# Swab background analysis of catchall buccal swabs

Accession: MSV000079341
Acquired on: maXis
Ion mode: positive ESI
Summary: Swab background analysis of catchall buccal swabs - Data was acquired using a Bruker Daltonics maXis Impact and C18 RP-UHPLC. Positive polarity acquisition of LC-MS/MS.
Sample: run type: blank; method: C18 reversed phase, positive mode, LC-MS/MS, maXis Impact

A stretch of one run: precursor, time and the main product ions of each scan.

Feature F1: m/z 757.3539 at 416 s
```
pico 155.071 intens. 999
pico 173.081 intens. 435
pico 217.107 intens. 430
pico 389.181 intens. 227
pico 433.207 intens. 173
pico 261.133 intens. 154
pico 111.043 intens. 149
pico 208.101 intens. 144
pico 316.153 intens. 120
pico 532.246 intens. 109
pico 156.074 intens. 103
pico 184.075 intens. 98
pico 605.278 intens. 93
pico 477.232 intens. 88
pico 199.097 intens. 86
pico 424.200 intens. 81
pico 478.232 intens. 78
pico 649.306 intens. 78
```

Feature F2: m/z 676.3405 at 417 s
```
pico 676.336 intens. 999
pico 184.073 intens. 368
pico 103.074 intens. 229
pico 285.007 intens. 170
pico 311.026 intens. 116
pico 363.193 intens. 98
pico 268.984 intens. 90
pico 649.314 intens. 83
pico 104.079 intens. 74
pico 86.103 intens. 71
pico 495.265 intens. 70
pico 275.150 intens. 70
pico 147.101 intens. 67
pico 267.003 intens. 66
pico 149.088 intens. 63
pico 173.032 intens. 61
pico 313.037 intens. 61
pico 447.118 intens. 61
```

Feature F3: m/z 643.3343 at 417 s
```
pico 285.009 intens. 999
pico 103.075 intens. 412
pico 266.998 intens. 405
pico 268.982 intens. 204
pico 147.047 intens. 180
pico 286.008 intens. 175
pico 319.173 intens. 170
pico 172.028 intens. 169
pico 133.088 intens. 167
pico 275.148 intens. 141
pico 155.071 intens. 139
pico 311.026 intens. 118
pico 147.102 intens. 117
pico 145.067 intens. 98
pico 541.132 intens. 95
pico 344.977 intens. 93
pico 261.133 intens. 90
pico 407.225 intens. 89
```

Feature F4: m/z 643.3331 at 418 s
```
pico 285.010 intens. 999
pico 103.076 intens. 788
pico 267.000 intens. 557
pico 286.010 intens. 487
pico 303.018 intens. 292
pico 641.327 intens. 279
pico 269.972 intens. 237
pico 451.254 intens. 237
pico 186.114 intens. 207
pico 360.009 intens. 193
pico 287.008 intens. 189
pico 407.226 intens. 189
pico 313.032 intens. 180
pico 268.000 intens. 163
pico 275.138 intens. 157
pico 311.024 intens. 154
pico 147.102 intens. 150
pico 325.040 intens. 147
```

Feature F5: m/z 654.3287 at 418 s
```
pico 654.326 intens. 999
pico 285.009 intens. 231
pico 266.998 intens. 142
pico 268.980 intens. 140
pico 103.079 intens. 111
pico 310.050 intens. 108
pico 363.196 intens. 80
pico 652.314 intens. 78
pico 191.124 intens. 77
pico 311.031 intens. 73
pico 427.750 intens. 73
pico 495.272 intens. 73
pico 191.078 intens. 73
pico 297.186 intens. 73
pico 345.978 intens. 73
pico 287.007 intens. 72
pico 627.241 intens. 71
pico 189.093 intens. 66
```

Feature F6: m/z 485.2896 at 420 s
```
pico 485.290 intens. 999
pico 172.097 intens. 310
pico 121.067 intens. 124
pico 268.117 intens. 98
pico 247.209 intens. 92
pico 164.930 intens. 84
pico 407.203 intens. 80
pico 194.077 intens. 79
pico 331.167 intens. 77
pico 254.100 intens. 75
pico 133.100 intens. 74
pico 191.145 intens. 74
pico 359.206 intens. 73
pico 415.362 intens. 72
pico 350.205 intens. 71
pico 363.181 intens. 71
pico 147.079 intens. 66
pico 303.067 intens. 66
```

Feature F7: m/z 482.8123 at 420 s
```
pico 172.100 intens. 999
pico 407.206 intens. 809
pico 451.236 intens. 719
pico 189.131 intens. 555
pico 102.069 intens. 504
pico 247.204 intens. 495
pico 239.092 intens. 450
pico 163.155 intens. 440
pico 268.121 intens. 440
pico 85.097 intens. 425
pico 434.691 intens. 400
pico 89.060 intens. 390
pico 254.098 intens. 385
pico 325.068 intens. 370
pico 103.017 intens. 340
pico 148.090 intens. 335
pico 215.096 intens. 335
pico 177.109 intens. 330
```

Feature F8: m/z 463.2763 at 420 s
```
pico 463.275 intens. 999
pico 243.121 intens. 168
pico 155.071 intens. 118
pico 89.060 intens. 110
pico 121.064 intens. 110
pico 460.773 intens. 93
pico 187.095 intens. 80
pico 239.090 intens. 77
pico 419.223 intens. 75
pico 271.153 intens. 72
pico 451.231 intens. 70
pico 420.239 intens. 67
pico 177.112 intens. 66
pico 192.954 intens. 66
pico 452.225 intens. 66
pico 248.209 intens. 65
pico 105.073 intens. 64
pico 131.091 intens. 62
```

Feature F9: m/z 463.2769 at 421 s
```
pico 463.277 intens. 999
pico 155.071 intens. 127
pico 187.097 intens. 109
pico 133.085 intens. 96
pico 460.282 intens. 89
pico 333.706 intens. 82
pico 461.259 intens. 74
pico 239.086 intens. 73
pico 283.144 intens. 71
pico 87.043 intens. 70
pico 253.057 intens. 70
pico 171.073 intens. 69
pico 172.097 intens. 69
pico 174.946 intens. 68
pico 105.071 intens. 67
pico 272.160 intens. 67
pico 169.082 intens. 67
pico 186.087 intens. 67
```

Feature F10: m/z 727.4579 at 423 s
```
pico 727.459 intens. 999
pico 103.075 intens. 22
pico 311.020 intens. 19
pico 184.074 intens. 14
pico 309.046 intens. 13
pico 666.478 intens. 13
pico 147.102 intens. 13
pico 361.275 intens. 13
pico 725.551 intens. 12
pico 287.005 intens. 11
pico 291.235 intens. 11
pico 268.976 intens. 11
pico 285.010 intens. 10
pico 542.493 intens. 10
pico 165.094 intens. 9
pico 362.277 intens. 9
pico 248.215 intens. 9
pico 279.267 intens. 9
```

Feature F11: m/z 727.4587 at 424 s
```
pico 727.459 intens. 999
pico 666.474 intens. 14
pico 147.104 intens. 13
pico 361.272 intens. 12
pico 542.490 intens. 12
pico 133.087 intens. 10
pico 177.107 intens. 9
pico 362.281 intens. 9
pico 364.257 intens. 8
pico 291.230 intens. 7
pico 103.078 intens. 6
pico 184.073 intens. 6
pico 667.479 intens. 6
pico 285.007 intens. 6
pico 311.027 intens. 6
pico 247.209 intens. 5
pico 179.114 intens. 5
pico 259.118 intens. 5
```

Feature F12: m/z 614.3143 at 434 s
```
pico 297.045 intens. 999
pico 103.075 intens. 961
pico 285.010 intens. 684
pico 266.998 intens. 511
pico 147.101 intens. 492
pico 283.030 intens. 352
pico 147.048 intens. 344
pico 309.045 intens. 322
pico 495.279 intens. 299
pico 191.133 intens. 297
pico 117.091 intens. 271
pico 286.009 intens. 258
pico 133.088 intens. 256
pico 341.029 intens. 226
pico 287.006 intens. 220
pico 186.048 intens. 206
pico 319.168 intens. 203
pico 345.190 intens. 203
```

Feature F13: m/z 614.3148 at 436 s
```
pico 103.075 intens. 999
pico 285.009 intens. 620
pico 297.051 intens. 553
pico 147.105 intens. 477
pico 147.048 intens. 463
pico 267.000 intens. 391
pico 283.029 intens. 369
pico 287.003 intens. 348
pico 359.026 intens. 295
pico 145.065 intens. 217
pico 363.199 intens. 211
pico 298.050 intens. 205
pico 583.255 intens. 182
pico 169.031 intens. 176
pico 268.976 intens. 172
pico 299.040 intens. 170
pico 132.994 intens. 160
pico 207.024 intens. 160
```

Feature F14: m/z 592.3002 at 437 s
```
pico 103.075 intens. 999
pico 297.045 intens. 614
pico 283.029 intens. 415
pico 285.011 intens. 393
pico 309.047 intens. 330
pico 268.979 intens. 325
pico 266.997 intens. 252
pico 147.048 intens. 231
pico 286.009 intens. 231
pico 151.027 intens. 221
pico 359.029 intens. 211
pico 583.332 intens. 204
pico 117.091 intens. 197
pico 191.075 intens. 188
pico 227.017 intens. 188
pico 268.004 intens. 178
pico 363.204 intens. 176
pico 284.026 intens. 166
```

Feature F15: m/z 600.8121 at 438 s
```
pico 103.076 intens. 999
pico 285.008 intens. 563
pico 297.047 intens. 530
pico 147.100 intens. 427
pico 147.049 intens. 372
pico 267.000 intens. 355
pico 268.982 intens. 247
pico 283.036 intens. 233
pico 310.043 intens. 233
pico 191.126 intens. 222
pico 309.047 intens. 206
pico 270.082 intens. 201
pico 187.037 intens. 176
pico 195.046 intens. 171
pico 151.085 intens. 168
pico 177.039 intens. 164
pico 133.085 intens. 162
pico 319.174 intens. 162
```

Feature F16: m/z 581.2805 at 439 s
```
pico 581.276 intens. 999
pico 297.047 intens. 240
pico 103.075 intens. 161
pico 285.008 intens. 125
pico 298.047 intens. 115
pico 286.010 intens. 89
pico 309.046 intens. 87
pico 287.008 intens. 83
pico 283.030 intens. 83
pico 267.000 intens. 77
pico 345.182 intens. 58
pico 147.100 intens. 57
pico 151.089 intens. 57
pico 433.241 intens. 55
pico 267.995 intens. 53
pico 389.210 intens. 50
pico 407.225 intens. 49
pico 173.101 intens. 48
```

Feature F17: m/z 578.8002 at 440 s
```
pico 103.075 intens. 999
pico 297.048 intens. 756
pico 285.009 intens. 708
pico 495.275 intens. 368
pico 359.026 intens. 367
pico 309.045 intens. 322
pico 299.041 intens. 312
pico 266.997 intens. 288
pico 275.144 intens. 280
pico 89.060 intens. 254
pico 147.047 intens. 236
pico 319.167 intens. 232
pico 283.032 intens. 222
pico 287.007 intens. 209
pico 344.976 intens. 188
pico 451.250 intens. 188
pico 301.045 intens. 182
pico 310.046 intens. 180
```

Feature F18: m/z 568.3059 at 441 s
```
pico 297.046 intens. 999
pico 103.075 intens. 684
pico 285.012 intens. 510
pico 565.375 intens. 347
pico 283.033 intens. 334
pico 147.048 intens. 321
pico 407.219 intens. 306
pico 267.002 intens. 300
pico 299.044 intens. 293
pico 359.025 intens. 276
pico 310.050 intens. 249
pico 341.021 intens. 247
pico 287.005 intens. 230
pico 147.102 intens. 227
pico 149.052 intens. 227
pico 225.044 intens. 213
pico 202.042 intens. 187
pico 183.123 intens. 181
```

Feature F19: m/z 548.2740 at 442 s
```
pico 285.009 intens. 999
pico 103.074 intens. 898
pico 297.047 intens. 834
pico 283.031 intens. 768
pico 267.001 intens. 575
pico 298.050 intens. 513
pico 164.031 intens. 479
pico 268.001 intens. 477
pico 299.046 intens. 422
pico 147.102 intens. 355
pico 286.009 intens. 346
pico 301.158 intens. 346
pico 147.047 intens. 337
pico 309.044 intens. 314
pico 269.000 intens. 298
pico 165.027 intens. 277
pico 345.181 intens. 273
pico 302.043 intens. 270
```

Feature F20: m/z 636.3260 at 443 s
```
pico 103.075 intens. 999
pico 147.047 intens. 633
pico 285.009 intens. 568
pico 266.996 intens. 397
pico 89.062 intens. 354
pico 117.094 intens. 349
pico 297.045 intens. 347
pico 177.040 intens. 279
pico 147.101 intens. 236
pico 148.051 intens. 236
pico 495.281 intens. 231
pico 283.033 intens. 229
pico 408.230 intens. 229
pico 133.085 intens. 212
pico 633.307 intens. 193
pico 103.021 intens. 188
pico 627.351 intens. 188
pico 373.233 intens. 178
```

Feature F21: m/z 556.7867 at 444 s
```
pico 103.075 intens. 999
pico 285.011 intens. 792
pico 298.047 intens. 667
pico 297.044 intens. 633
pico 539.305 intens. 531
pico 283.030 intens. 508
pico 267.003 intens. 394
pico 147.047 intens. 375
pico 311.055 intens. 343
pico 284.030 intens. 321
pico 299.051 intens. 281
pico 147.102 intens. 275
pico 268.000 intens. 275
pico 359.027 intens. 261
pico 286.011 intens. 244
pico 309.013 intens. 238
pico 173.100 intens. 230
pico 309.051 intens. 230
```

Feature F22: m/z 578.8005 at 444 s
```
pico 103.077 intens. 999
pico 285.012 intens. 907
pico 297.041 intens. 527
pico 283.028 intens. 479
pico 298.044 intens. 408
pico 268.980 intens. 377
pico 177.109 intens. 357
pico 310.043 intens. 347
pico 147.103 intens. 333
pico 315.038 intens. 323
pico 172.094 intens. 320
pico 307.066 intens. 309
pico 299.040 intens. 306
pico 343.223 intens. 302
pico 363.184 intens. 302
pico 576.263 intens. 302
pico 102.067 intens. 299
pico 495.281 intens. 299
```

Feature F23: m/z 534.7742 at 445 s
```
pico 297.048 intens. 999
pico 285.012 intens. 625
pico 103.076 intens. 516
pico 147.047 intens. 454
pico 299.043 intens. 399
pico 189.093 intens. 388
pico 172.093 intens. 343
pico 147.101 intens. 326
pico 89.060 intens. 303
pico 287.005 intens. 288
pico 268.002 intens. 286
pico 298.047 intens. 248
pico 145.067 intens. 246
pico 271.088 intens. 241
pico 165.029 intens. 228
pico 327.059 intens. 224
pico 433.240 intens. 224
pico 191.075 intens. 217
```

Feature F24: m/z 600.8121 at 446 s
```
pico 297.047 intens. 999
pico 103.076 intens. 853
pico 266.997 intens. 719
pico 285.010 intens. 598
pico 147.102 intens. 509
pico 283.029 intens. 500
pico 298.053 intens. 372
pico 286.011 intens. 370
pico 319.175 intens. 351
pico 133.084 intens. 338
pico 191.074 intens. 338
pico 309.043 intens. 338
pico 299.040 intens. 335
pico 173.096 intens. 301
pico 583.323 intens. 297
pico 147.045 intens. 283
pico 287.018 intens. 274
pico 539.304 intens. 265
```

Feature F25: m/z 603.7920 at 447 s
```
pico 603.790 intens. 999
pico 103.076 intens. 232
pico 297.045 intens. 109
pico 285.010 intens. 107
pico 286.008 intens. 100
pico 147.101 intens. 97
pico 266.999 intens. 68
pico 299.041 intens. 67
pico 191.127 intens. 60
pico 309.050 intens. 60
pico 485.816 intens. 54
pico 133.089 intens. 53
pico 319.174 intens. 53
pico 147.045 intens. 51
pico 239.085 intens. 50
pico 451.242 intens. 50
pico 496.285 intens. 50
pico 363.203 intens. 49
```

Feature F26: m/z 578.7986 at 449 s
```
pico 297.047 intens. 999
pico 103.076 intens. 959
pico 285.009 intens. 919
pico 147.099 intens. 543
pico 266.997 intens. 461
pico 319.175 intens. 386
pico 147.048 intens. 333
pico 286.010 intens. 310
pico 298.048 intens. 270
pico 299.046 intens. 270
pico 283.029 intens. 260
pico 311.055 intens. 242
pico 341.078 intens. 221
pico 156.072 intens. 198
pico 177.041 intens. 189
pico 195.116 intens. 186
pico 452.253 intens. 186
pico 309.045 intens. 180
```

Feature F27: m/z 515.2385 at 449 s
```
pico 515.237 intens. 999
pico 103.076 intens. 362
pico 297.047 intens. 296
pico 286.010 intens. 266
pico 285.011 intens. 233
pico 266.995 intens. 123
pico 104.079 intens. 121
pico 275.150 intens. 103
pico 303.015 intens. 99
pico 389.209 intens. 99
pico 89.062 intens. 88
pico 165.099 intens. 87
pico 199.100 intens. 87
pico 283.036 intens. 86
pico 172.097 intens. 85
pico 103.031 intens. 83
pico 268.977 intens. 82
pico 157.023 intens. 80
```

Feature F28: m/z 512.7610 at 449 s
```
pico 285.010 intens. 999
pico 297.043 intens. 704
pico 103.077 intens. 368
pico 451.247 intens. 357
pico 286.013 intens. 348
pico 297.245 intens. 249
pico 363.201 intens. 249
pico 191.072 intens. 230
pico 298.049 intens. 221
pico 268.002 intens. 216
pico 147.048 intens. 207
pico 343.223 intens. 203
pico 231.118 intens. 200
pico 208.060 intens. 184
pico 207.072 intens. 177
pico 192.923 intens. 163
pico 283.033 intens. 163
pico 455.190 intens. 163
```

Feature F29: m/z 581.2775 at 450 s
```
pico 581.276 intens. 999
pico 103.075 intens. 133
pico 297.047 intens. 121
pico 298.051 intens. 91
pico 285.002 intens. 89
pico 539.301 intens. 85
pico 319.174 intens. 65
pico 151.086 intens. 60
pico 299.041 intens. 57
pico 345.183 intens. 50
pico 341.067 intens. 47
pico 172.097 intens. 45
pico 286.011 intens. 42
pico 433.234 intens. 42
pico 102.962 intens. 42
pico 363.200 intens. 42
pico 287.005 intens. 41
pico 521.280 intens. 39
```

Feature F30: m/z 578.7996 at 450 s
```
pico 103.076 intens. 999
pico 285.008 intens. 672
pico 297.046 intens. 581
pico 539.306 intens. 354
pico 147.049 intens. 331
pico 309.047 intens. 289
pico 298.047 intens. 277
pico 359.023 intens. 241
pico 363.200 intens. 237
pico 177.041 intens. 227
pico 283.031 intens. 223
pico 266.999 intens. 208
pico 186.112 intens. 191
pico 268.015 intens. 191
pico 319.169 intens. 177
pico 300.039 intens. 169
pico 147.103 intens. 160
pico 495.272 intens. 158
```

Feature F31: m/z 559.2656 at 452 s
```
pico 559.263 intens. 999
pico 297.044 intens. 173
pico 103.075 intens. 163
pico 147.103 intens. 75
pico 298.044 intens. 74
pico 309.042 intens. 71
pico 389.215 intens. 57
pico 266.997 intens. 53
pico 299.040 intens. 53
pico 283.034 intens. 47
pico 132.987 intens. 43
pico 407.223 intens. 43
pico 286.004 intens. 39
pico 135.086 intens. 39
pico 556.606 intens. 39
pico 310.051 intens. 37
pico 557.271 intens. 36
pico 320.166 intens. 35
```

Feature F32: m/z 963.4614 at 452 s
```
pico 963.461 intens. 999
pico 297.051 intens. 115
pico 103.075 intens. 106
pico 960.502 intens. 77
pico 959.511 intens. 63
pico 666.487 intens. 60
pico 299.044 intens. 49
pico 298.046 intens. 49
pico 254.109 intens. 47
pico 103.094 intens. 45
pico 285.011 intens. 44
pico 401.986 intens. 42
pico 89.058 intens. 40
pico 137.069 intens. 40
pico 283.026 intens. 40
pico 432.033 intens. 39
pico 961.494 intens. 39
pico 271.117 intens. 38
```

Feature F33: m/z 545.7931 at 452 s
```
pico 103.076 intens. 999
pico 297.046 intens. 995
pico 266.995 intens. 427
pico 285.009 intens. 423
pico 283.029 intens. 391
pico 286.010 intens. 361
pico 309.046 intens. 305
pico 298.047 intens. 269
pico 287.012 intens. 243
pico 285.044 intens. 237
pico 186.041 intens. 227
pico 155.023 intens. 217
pico 271.111 intens. 199
pico 235.091 intens. 197
pico 172.094 intens. 187
pico 147.049 intens. 185
pico 275.152 intens. 183
pico 284.027 intens. 183
```

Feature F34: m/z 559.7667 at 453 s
```
pico 559.764 intens. 999
pico 297.048 intens. 149
pico 103.076 intens. 141
pico 495.276 intens. 138
pico 285.006 intens. 119
pico 147.102 intens. 67
pico 298.046 intens. 62
pico 147.045 intens. 59
pico 309.045 intens. 59
pico 267.005 intens. 57
pico 539.300 intens. 51
pico 175.067 intens. 50
pico 275.144 intens. 46
pico 225.051 intens. 46
pico 191.124 intens. 44
pico 301.161 intens. 44
pico 133.088 intens. 43
pico 288.006 intens. 43
```

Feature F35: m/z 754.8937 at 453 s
```
pico 184.074 intens. 999
pico 359.030 intens. 230
pico 147.101 intens. 224
pico 103.076 intens. 215
pico 341.019 intens. 182
pico 133.088 intens. 159
pico 495.281 intens. 149
pico 385.047 intens. 115
pico 360.029 intens. 107
pico 319.172 intens. 107
pico 342.024 intens. 99
pico 433.253 intens. 94
pico 407.226 intens. 91
pico 390.289 intens. 81
pico 146.979 intens. 80
pico 644.006 intens. 77
pico 171.016 intens. 75
pico 185.076 intens. 75
```

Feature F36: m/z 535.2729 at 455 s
```
pico 297.045 intens. 999
pico 103.076 intens. 905
pico 285.012 intens. 548
pico 298.046 intens. 444
pico 345.190 intens. 278
pico 172.097 intens. 262
pico 286.009 intens. 238
pico 268.998 intens. 226
pico 319.174 intens. 226
pico 147.048 intens. 220
pico 147.103 intens. 205
pico 309.042 intens. 199
pico 299.043 intens. 195
pico 268.003 intens. 187
pico 255.031 intens. 184
pico 283.032 intens. 184
pico 301.045 intens. 177
pico 239.088 intens. 172
```

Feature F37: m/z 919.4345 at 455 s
```
pico 919.433 intens. 999
pico 147.102 intens. 111
pico 103.078 intens. 92
pico 298.048 intens. 92
pico 299.044 intens. 72
pico 275.152 intens. 53
pico 300.049 intens. 46
pico 80.951 intens. 44
pico 147.044 intens. 42
pico 915.469 intens. 42
pico 282.269 intens. 40
pico 917.491 intens. 39
pico 301.141 intens. 38
pico 127.079 intens. 37
pico 566.201 intens. 37
pico 131.072 intens. 35
pico 890.057 intens. 34
pico 190.103 intens. 33
```

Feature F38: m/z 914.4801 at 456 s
```
pico 297.045 intens. 999
pico 103.076 intens. 341
pico 914.477 intens. 330
pico 912.452 intens. 284
pico 298.045 intens. 260
pico 147.101 intens. 199
pico 285.007 intens. 177
pico 341.076 intens. 174
pico 311.066 intens. 160
pico 147.051 intens. 150
pico 133.072 intens. 137
pico 911.960 intens. 137
pico 148.107 intens. 114
pico 299.045 intens. 114
pico 911.450 intens. 106
pico 912.956 intens. 106
pico 145.067 intens. 104
pico 191.076 intens. 97
```

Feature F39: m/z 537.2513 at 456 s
```
pico 537.252 intens. 999
pico 297.045 intens. 336
pico 103.076 intens. 305
pico 309.049 intens. 152
pico 285.009 intens. 145
pico 298.047 intens. 143
pico 495.276 intens. 110
pico 433.241 intens. 106
pico 172.099 intens. 100
pico 286.022 intens. 96
pico 311.061 intens. 94
pico 384.077 intens. 85
pico 496.275 intens. 85
pico 102.067 intens. 80
pico 341.079 intens. 80
pico 147.050 intens. 77
pico 359.034 intens. 77
pico 101.063 intens. 75
```

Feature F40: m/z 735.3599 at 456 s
```
pico 735.357 intens. 999
pico 184.073 intens. 334
pico 103.075 intens. 176
pico 359.028 intens. 136
pico 360.032 intens. 105
pico 319.176 intens. 95
pico 451.252 intens. 86
pico 385.062 intens. 84
pico 147.103 intens. 77
pico 147.046 intens. 75
pico 407.223 intens. 71
pico 133.102 intens. 71
pico 344.963 intens. 69
pico 691.829 intens. 68
pico 173.097 intens. 65
pico 194.021 intens. 63
pico 89.060 intens. 62
pico 165.096 intens. 59
```

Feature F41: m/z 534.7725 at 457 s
```
pico 283.031 intens. 999
pico 172.096 intens. 880
pico 297.045 intens. 865
pico 495.287 intens. 773
pico 285.008 intens. 726
pico 299.048 intens. 700
pico 298.048 intens. 664
pico 407.221 intens. 520
pico 164.958 intens. 463
pico 209.063 intens. 458
pico 254.097 intens. 448
pico 433.249 intens. 448
pico 359.021 intens. 438
pico 267.999 intens. 422
pico 341.073 intens. 412
pico 286.000 intens. 402
pico 103.077 intens. 397
pico 265.950 intens. 397
```

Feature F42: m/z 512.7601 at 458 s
```
pico 297.047 intens. 999
pico 103.075 intens. 624
pico 285.010 intens. 624
pico 341.067 intens. 436
pico 283.032 intens. 404
pico 266.998 intens. 395
pico 103.023 intens. 312
pico 164.033 intens. 312
pico 298.045 intens. 310
pico 309.048 intens. 302
pico 287.009 intens. 295
pico 147.102 intens. 288
pico 147.046 intens. 280
pico 301.044 intens. 278
pico 267.996 intens. 275
pico 299.043 intens. 244
pico 301.155 intens. 236
pico 275.150 intens. 219
```

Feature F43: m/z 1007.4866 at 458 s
```
pico 1007.488 intens. 999
pico 299.041 intens. 132
pico 103.075 intens. 108
pico 297.050 intens. 88
pico 1004.530 intens. 70
pico 284.038 intens. 47
pico 300.046 intens. 46
pico 725.549 intens. 43
pico 1003.532 intens. 43
pico 389.222 intens. 42
pico 285.009 intens. 42
pico 298.046 intens. 42
pico 481.815 intens. 42
pico 413.059 intens. 38
pico 313.044 intens. 37
pico 150.115 intens. 35
pico 325.075 intens. 34
pico 423.399 intens. 34
```

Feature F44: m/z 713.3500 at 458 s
```
pico 713.346 intens. 999
pico 711.436 intens. 235
pico 575.505 intens. 161
pico 103.076 intens. 154
pico 360.025 intens. 138
pico 361.019 intens. 126
pico 319.162 intens. 120
pico 133.067 intens. 107
pico 389.211 intens. 106
pico 421.243 intens. 95
pico 279.177 intens. 91
pico 359.026 intens. 89
pico 104.081 intens. 86
pico 342.014 intens. 85
pico 184.071 intens. 83
pico 115.075 intens. 80
pico 172.102 intens. 80
pico 145.070 intens. 79
```

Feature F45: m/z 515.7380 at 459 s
```
pico 515.739 intens. 999
pico 297.046 intens. 630
pico 285.008 intens. 296
pico 103.077 intens. 230
pico 267.000 intens. 213
pico 275.147 intens. 213
pico 452.246 intens. 211
pico 451.210 intens. 190
pico 112.958 intens. 188
pico 287.009 intens. 171
pico 298.047 intens. 169
pico 319.174 intens. 156
pico 178.042 intens. 144
pico 228.099 intens. 144
pico 514.104 intens. 135
pico 286.011 intens. 131
pico 239.095 intens. 129
pico 172.096 intens. 127
```

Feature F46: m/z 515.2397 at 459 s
```
pico 515.236 intens. 999
pico 297.045 intens. 426
pico 103.075 intens. 280
pico 239.085 intens. 258
pico 285.009 intens. 221
pico 298.044 intens. 177
pico 341.073 intens. 148
pico 231.117 intens. 143
pico 275.146 intens. 136
pico 497.345 intens. 126
pico 512.235 intens. 124
pico 263.108 intens. 117
pico 407.213 intens. 117
pico 315.193 intens. 116
pico 452.258 intens. 114
pico 315.066 intens. 112
pico 303.123 intens. 107
pico 148.044 intens. 104
```

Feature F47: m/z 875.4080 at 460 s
```
pico 875.409 intens. 999
pico 103.075 intens. 147
pico 254.100 intens. 93
pico 147.102 intens. 74
pico 104.085 intens. 57
pico 407.220 intens. 55
pico 285.011 intens. 53
pico 294.210 intens. 52
pico 363.190 intens. 50
pico 164.935 intens. 49
pico 235.106 intens. 47
pico 487.224 intens. 47
pico 871.442 intens. 47
pico 201.173 intens. 45
pico 262.257 intens. 45
pico 737.360 intens. 45
pico 275.147 intens. 44
pico 172.097 intens. 43
```

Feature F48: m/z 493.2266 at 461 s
```
pico 493.225 intens. 999
pico 297.045 intens. 224
pico 309.046 intens. 211
pico 199.095 intens. 198
pico 103.075 intens. 194
pico 104.078 intens. 152
pico 299.050 intens. 145
pico 266.998 intens. 130
pico 285.010 intens. 130
pico 147.103 intens. 129
pico 164.932 intens. 119
pico 231.125 intens. 116
pico 298.041 intens. 109
pico 285.095 intens. 101
pico 197.174 intens. 98
pico 357.979 intens. 94
pico 268.010 intens. 93
pico 310.048 intens. 91
```

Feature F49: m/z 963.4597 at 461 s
```
pico 963.462 intens. 999
pico 298.046 intens. 77
pico 297.045 intens. 70
pico 103.075 intens. 70
pico 960.502 intens. 57
pico 287.010 intens. 42
pico 539.293 intens. 35
pico 147.099 intens. 32
pico 300.048 intens. 32
pico 284.027 intens. 30
pico 117.099 intens. 29
pico 311.049 intens. 28
pico 184.072 intens. 25
pico 387.083 intens. 25
pico 286.016 intens. 25
pico 591.165 intens. 25
pico 433.214 intens. 24
pico 343.075 intens. 24
```

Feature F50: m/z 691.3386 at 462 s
```
pico 691.332 intens. 999
pico 103.075 intens. 275
pico 184.073 intens. 184
pico 359.031 intens. 121
pico 319.172 intens. 81
pico 325.274 intens. 80
pico 407.217 intens. 79
pico 688.820 intens. 78
pico 275.148 intens. 78
pico 251.147 intens. 75
pico 495.275 intens. 72
pico 360.028 intens. 70
pico 285.016 intens. 69
pico 363.197 intens. 65
pico 147.056 intens. 64
pico 161.095 intens. 64
pico 689.682 intens. 64
pico 223.891 intens. 63
```

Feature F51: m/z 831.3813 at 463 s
```
pico 831.383 intens. 999
pico 103.076 intens. 90
pico 147.103 intens. 82
pico 297.049 intens. 80
pico 298.047 intens. 79
pico 286.014 intens. 48
pico 816.174 intens. 48
pico 829.442 intens. 48
pico 363.203 intens. 44
pico 184.074 intens. 43
pico 299.039 intens. 42
pico 147.049 intens. 40
pico 170.079 intens. 39
pico 195.108 intens. 39
pico 285.007 intens. 39
pico 301.063 intens. 38
pico 572.801 intens. 38
pico 372.255 intens. 37
```

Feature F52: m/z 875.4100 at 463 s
```
pico 875.407 intens. 999
pico 298.050 intens. 59
pico 297.047 intens. 58
pico 725.552 intens. 54
pico 147.047 intens. 53
pico 732.316 intens. 53
pico 502.332 intens. 51
pico 299.043 intens. 51
pico 103.073 intens. 50
pico 707.654 intens. 50
pico 461.735 intens. 48
pico 863.145 intens. 48
pico 297.185 intens. 47
pico 133.086 intens. 45
pico 101.055 intens. 45
pico 135.001 intens. 45
pico 145.069 intens. 45
pico 195.083 intens. 45
```

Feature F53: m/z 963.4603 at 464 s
```
pico 963.459 intens. 999
pico 147.048 intens. 145
pico 298.049 intens. 108
pico 265.173 intens. 106
pico 299.040 intens. 106
pico 148.105 intens. 94
pico 251.069 intens. 92
pico 734.604 intens. 92
pico 666.487 intens. 88
pico 804.560 intens. 84
pico 297.039 intens. 83
pico 960.544 intens. 79
pico 185.986 intens. 76
pico 103.076 intens. 75
pico 800.550 intens. 75
pico 147.105 intens. 74
pico 952.524 intens. 74
pico 134.088 intens. 71
```

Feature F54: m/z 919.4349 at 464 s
```
pico 919.435 intens. 999
pico 147.102 intens. 56
pico 298.051 intens. 51
pico 103.076 intens. 50
pico 297.045 intens. 50
pico 917.474 intens. 35
pico 133.088 intens. 32
pico 507.137 intens. 30
pico 299.047 intens. 28
pico 342.072 intens. 28
pico 195.028 intens. 26
pico 259.035 intens. 26
pico 286.996 intens. 24
pico 135.010 intens. 23
pico 286.057 intens. 23
pico 285.028 intens. 22
pico 441.925 intens. 22
pico 879.312 intens. 22
```

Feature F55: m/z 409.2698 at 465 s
```
pico 113.000 intens. 999
pico 169.026 intens. 414
pico 139.015 intens. 124
pico 170.031 intens. 103
pico 165.104 intens. 96
pico 407.221 intens. 86
pico 81.073 intens. 72
pico 187.103 intens. 68
pico 131.015 intens. 67
pico 184.083 intens. 62
pico 84.963 intens. 61
pico 371.281 intens. 57
pico 122.063 intens. 56
pico 97.103 intens. 55
pico 158.081 intens. 55
pico 250.118 intens. 55
pico 94.991 intens. 52
pico 142.932 intens. 52
```

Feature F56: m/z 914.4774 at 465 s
```
pico 297.047 intens. 999
pico 914.476 intens. 324
pico 103.075 intens. 222
pico 147.102 intens. 209
pico 299.045 intens. 196
pico 298.048 intens. 150
pico 309.046 intens. 146
pico 285.014 intens. 106
pico 311.060 intens. 105
pico 912.969 intens. 94
pico 147.049 intens. 90
pico 267.000 intens. 88
pico 286.011 intens. 88
pico 300.057 intens. 88
pico 725.558 intens. 82
pico 133.068 intens. 79
pico 124.944 intens. 75
pico 341.075 intens. 74
```

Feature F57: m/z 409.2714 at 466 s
```
pico 113.000 intens. 999
pico 169.026 intens. 766
pico 139.017 intens. 110
pico 142.948 intens. 76
pico 107.049 intens. 75
pico 407.226 intens. 74
pico 97.100 intens. 72
pico 111.121 intens. 72
pico 94.991 intens. 69
pico 170.043 intens. 66
pico 172.102 intens. 66
pico 107.090 intens. 64
pico 211.010 intens. 62
pico 256.163 intens. 62
pico 341.303 intens. 62
pico 362.897 intens. 60
pico 400.254 intens. 60
pico 198.091 intens. 58
```

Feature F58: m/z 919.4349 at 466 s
```
pico 919.435 intens. 999
pico 103.076 intens. 110
pico 297.055 intens. 109
pico 299.043 intens. 108
pico 147.103 intens. 99
pico 917.469 intens. 85
pico 158.982 intens. 66
pico 286.012 intens. 65
pico 915.480 intens. 65
pico 495.270 intens. 62
pico 539.304 intens. 62
pico 419.045 intens. 59
pico 115.077 intens. 58
pico 310.047 intens. 58
pico 767.347 intens. 58
pico 814.385 intens. 55
pico 285.008 intens. 54
pico 311.050 intens. 54
```

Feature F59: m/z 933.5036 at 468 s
```
pico 933.502 intens. 999
pico 103.075 intens. 175
pico 930.552 intens. 154
pico 931.583 intens. 126
pico 431.051 intens. 92
pico 115.077 intens. 91
pico 553.786 intens. 79
pico 117.088 intens. 75
pico 239.090 intens. 74
pico 698.828 intens. 74
pico 725.548 intens. 74
pico 217.151 intens. 73
pico 866.074 intens. 73
pico 253.168 intens. 72
pico 89.058 intens. 71
pico 240.086 intens. 71
pico 426.177 intens. 71
pico 74.912 intens. 70
```

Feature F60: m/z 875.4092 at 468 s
```
pico 875.408 intens. 999
pico 298.049 intens. 61
pico 147.108 intens. 60
pico 103.077 intens. 51
pico 254.100 intens. 49
pico 299.049 intens. 45
pico 297.048 intens. 36
pico 725.550 intens. 33
pico 635.061 intens. 32
pico 301.040 intens. 32
pico 285.058 intens. 30
pico 341.024 intens. 27
pico 834.319 intens. 27
pico 846.399 intens. 27
pico 121.032 intens. 26
pico 227.023 intens. 25
pico 300.040 intens. 25
pico 870.509 intens. 25
```
